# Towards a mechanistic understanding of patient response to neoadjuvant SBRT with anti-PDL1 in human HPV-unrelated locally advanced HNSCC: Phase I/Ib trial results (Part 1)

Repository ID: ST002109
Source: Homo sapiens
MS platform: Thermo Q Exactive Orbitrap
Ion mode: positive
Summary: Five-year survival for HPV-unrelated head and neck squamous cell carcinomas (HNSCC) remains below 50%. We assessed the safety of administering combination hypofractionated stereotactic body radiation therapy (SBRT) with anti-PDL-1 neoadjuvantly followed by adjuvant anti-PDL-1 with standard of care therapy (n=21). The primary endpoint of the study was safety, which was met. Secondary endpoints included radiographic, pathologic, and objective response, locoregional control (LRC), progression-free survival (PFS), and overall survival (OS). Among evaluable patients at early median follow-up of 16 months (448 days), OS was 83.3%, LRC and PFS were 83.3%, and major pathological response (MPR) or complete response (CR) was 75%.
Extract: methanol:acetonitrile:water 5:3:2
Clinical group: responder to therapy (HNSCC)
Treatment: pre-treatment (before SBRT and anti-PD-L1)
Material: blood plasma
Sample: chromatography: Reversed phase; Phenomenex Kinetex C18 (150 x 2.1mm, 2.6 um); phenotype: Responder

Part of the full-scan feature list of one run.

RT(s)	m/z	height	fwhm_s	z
38	327.015	1.6e6	2	-
38	342.989	9.8e5	2	-
38	395.002	6.6e5	2	-
38	462.989	5.4e5	1	-
38	120.003	4.9e5	2	-
38	546.951	4.2e5	1	-
38	410.976	4.0e5	2	-
38	222.988	3.9e5	2	-
38	530.977	3.9e5	1	-
38	255.978	3.6e5	2	1
38	478.963	3.6e5	1	-
38	285.967	3.5e5	2	-
38	271.952	3.1e5	2	-
38	358.963	2.6e5	1	-
38	162.112	9.7e7	2	1
38	104.107	2.9e7	2	1
38	90.056	1.3e7	2	1
38	191.040	1.0e7	2	1
38	184.094	6.2e6	1	1
38	207.014	3.7e6	2	1
38	200.068	2.2e6	2	1
38	152.032	1.5e6	2	-
38	134.019	1.3e6	2	-
38	164.029	1.3e6	2	-
38	76.040	1.1e6	2	-
38	185.032	9.8e5	2	-
38	145.049	9.3e5	1	-
38	152.022	8.3e5	1	-
38	359.091	7.9e5	1	-
38	177.025	6.3e5	2	-
38	150.014	6.0e5	2	-
38	233.001	5.9e5	2	-
38	125.021	5.6e5	1	-
38	120.967	5.5e5	2	-
38	220.067	4.9e5	1	-
38	180.003	4.5e5	2	-
38	269.993	4.3e5	2	-
38	149.993	4.2e5	2	-
38	339.027	4.1e5	1	-
38	163.110	3.5e5	1	-
38	180.987	3.4e5	2	-
38	214.006	3.4e5	1	-
38	361.009	3.0e5	2	-
38	172.980	2.9e5	2	-
38	185.960	2.8e5	2	-
39	203.052	6.8e7	2	1
39	114.067	3.5e7	1	1
39	147.076	2.1e7	2	1
39	130.050	1.9e7	2	1
39	169.058	1.2e7	2	1
39	219.026	9.9e6	2	1
39	225.034	7.2e6	2	1
39	148.060	4.3e6	2	1
39	383.116	3.6e6	2	1
39	120.066	3.1e6	2	1
39	135.003	2.5e6	5	-
39	241.008	2.2e6	2	1
39	136.048	2.1e6	2	-
39	151.048	1.8e6	2	-
39	271.040	1.5e6	2	-
39	205.068	1.4e6	2	-
39	176.103	1.3e6	2	-
39	84.045	1.2e6	2	-
39	165.013	1.2e6	2	-
39	104.993	1.2e6	2	-
39	198.085	1.1e6	2	-
39	159.076	1.0e6	2	-
39	76.077	9.8e5	1	-
39	192.024	9.3e5	2	-
39	102.055	9.2e5	2	-
39	133.061	8.6e5	2	-
39	148.004	8.5e5	2	-
39	155.043	7.4e5	2	-
39	241.031	7.3e5	2	-
39	150.977	7.2e5	4	-
39	287.014	6.3e5	2	-
39	106.050	6.3e5	2	-
39	169.986	6.0e5	2	-
39	101.071	5.4e5	2	-
39	405.098	4.1e5	2	-
39	173.092	4.0e5	4	-
39	115.064	3.7e5	1	-
39	263.013	3.2e5	2	-
39	116.993	2.7e5	2	-
39	207.998	2.7e5	2	-
39	129.066	1.4e7	1	1
39	156.042	1.3e7	2	1
39	132.077	1.2e7	1	1
39	74.061	5.5e6	1	1
39	175.058	3.0e6	1	1
39	244.079	2.5e6	2	1
39	198.097	1.6e6	2	1
39	290.075	1.2e6	1	-
39	200.044	1.1e6	1	2
39	122.027	1.0e6	2	-
39	126.022	7.5e5	2	-
39	180.087	6.3e5	2	-
39	253.127	6.1e5	1	-
39	151.039	5.0e5	2	-
39	221.186	4.9e5	2	-
39	170.042	4.2e5	2	-
39	261.011	3.5e5	2	-
39	220.557	3.4e5	1	-
39	365.105	3.3e5	2	-
39	301.173	3.2e5	1	-
39	279.191	3.1e5	1	-
39	265.023	2.8e5	2	-
39	165.991	2.8e5	1	-
39	445.086	2.7e5	2	-
39	118.086	2.5e8	1	1
39	140.068	3.7e7	2	1
39	257.147	1.6e7	1	1
39	146.118	2.1e6	1	-
39	273.121	1.7e6	1	1
39	74.097	1.2e6	2	-
39	235.165	1.1e6	1	-
39	119.084	9.0e5	1	-
39	276.119	8.9e5	1	-
39	189.073	7.7e5	2	-
39	179.048	4.9e5	1	-
39	298.101	3.7e5	1	-
39	126.055	2.6e5	3	-
40	116.071	9.5e7	1	1
40	70.066	5.1e6	1	-
40	160.034	1.1e6	1	-
40	138.053	1.1e6	1	-
40	187.058	9.3e5	2	-
40	83.022	7.4e5	1	-
40	102.067	4.7e5	1	-
40	117.068	3.8e5	1	-
40	80.949	3.2e5	2	-
40	178.009	2.8e5	2	-
40	138.055	2.7e5	4	-
40	239.064	2.2e6	3	1
40	229.118	5.8e5	1	-
40	175.108	4.2e5	2	-
40	134.118	4.1e5	1	-
40	261.046	3.7e5	3	-
40	255.038	3.5e5	3	-
41	204.123	5.2e7	1	1
41	72.082	1.7e7	1	1
41	182.081	1.6e7	1	1
41	169.036	1.2e7	1	1
41	130.086	6.1e6	1	1
41	217.082	5.9e6	4	1
41	165.055	4.7e6	1	-
41	136.076	4.2e6	1	-
41	150.058	3.5e6	1	1
41	231.084	3.1e6	1	1
41	192.159	2.4e6	1	-
41	160.133	2.2e6	1	-
41	137.046	1.8e6	1	1
41	123.044	1.5e6	1	1
41	193.097	1.4e6	1	-
41	133.032	1.3e6	1	-
41	229.155	1.3e6	1	-
41	102.128	1.3e6	1	-
41	218.139	1.2e6	1	-
41	119.016	8.3e5	2	-
41	148.097	8.3e5	1	-
41	186.112	8.2e5	1	-
41	163.123	8.1e5	1	-
41	189.087	7.8e5	4	1
41	172.977	7.4e5	2	-
41	212.999	7.3e5	1	-
41	177.102	6.9e5	1	-
41	144.102	6.2e5	2	-
41	147.044	6.2e5	1	-
41	85.029	5.4e5	3	-
41	119.049	5.4e5	1	-
41	162.050	5.3e5	1	-
41	226.128	5.2e5	1	-
41	146.092	4.8e5	1	-
41	84.082	4.0e5	10	-
41	188.128	3.6e5	1	-
41	226.105	3.4e5	1	-
41	113.035	3.3e5	1	-
41	462.176	3.3e5	1	-
41	203.139	3.0e5	1	-
41	226.045	3.0e5	1	-
41	137.988	3.0e5	2	-
41	172.133	2.8e5	1	-
41	163.053	2.8e5	1	-
41	245.077	2.7e5	1	-
41	128.951	2.7e5	2	-
41	267.058	2.7e5	1	-
41	191.017	2.6e5	1	-
41	248.149	2.6e5	1	-
41	132.102	1.9e7	2	1
41	86.097	7.5e6	2	1
41	134.045	8.6e5	4	-
41	88.040	6.2e5	4	-
41	173.078	5.8e5	3	-
41	154.990	3.6e5	3	-
41	124.039	3.0e5	4	-
41	182.985	3.5e5	3	-
41	151.035	3.3e5	3	-
41	143.034	2.8e5	70	-
41	158.003	2.7e5	3	-
42	74.061	3.2e6	5	-
